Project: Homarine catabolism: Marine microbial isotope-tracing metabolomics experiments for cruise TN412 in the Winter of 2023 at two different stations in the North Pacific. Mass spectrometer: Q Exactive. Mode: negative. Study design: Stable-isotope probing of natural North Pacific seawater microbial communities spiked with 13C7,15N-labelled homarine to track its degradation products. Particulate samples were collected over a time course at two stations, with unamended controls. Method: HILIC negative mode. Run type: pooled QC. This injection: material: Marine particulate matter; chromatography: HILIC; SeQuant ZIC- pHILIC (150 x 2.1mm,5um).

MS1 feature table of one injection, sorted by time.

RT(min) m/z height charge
9.68 123.038 5.0e4 -
9.70 114.055 1.6e5 -
9.70 96.044 7.1e4 -
9.71 158.035 1.0e5 -
9.71 224.094 8.4e4 -
9.71 121.028 7.3e4 -
9.71 170.047 6.2e4 -
9.71 240.089 5.6e4 -
9.71 220.084 5.6e4 -
9.71 141.020 4.9e4 -
9.74 61.017 2.2e5 -
9.74 213.089 1.7e5 -
9.74 115.075 1.6e5 -
9.74 126.019 7.8e4 -
9.74 101.034 6.1e4 -
9.74 218.104 6.1e4 -
9.74 182.056 5.1e4 -
9.74 153.030 5.1e4 -
9.74 215.069 5.0e4 -
9.77 188.939 1.3e5 -
9.77 157.011 5.0e4 -
9.79 228.932 1.4e5 -
9.79 85.040 9.0e4 -
9.79 249.970 8.0e4 -
9.79 207.088 6.2e4 -
9.79 100.998 5.7e4 -
9.81 117.020 1.5e5 -
9.81 282.084 8.2e4 -
9.81 252.884 5.6e4 -
9.81 154.947 4.7e4 -
9.82 180.957 1.6e5 -
9.82 294.904 7.6e4 -
9.82 172.957 6.0e4 -
9.82 138.019 5.9e4 -
9.82 110.037 4.9e4 -
9.84 162.959 1.6e5 -
9.84 246.930 1.3e5 -
9.84 116.927 7.3e4 -
9.84 222.915 5.1e4 -
9.85 144.056 3.9e5 -
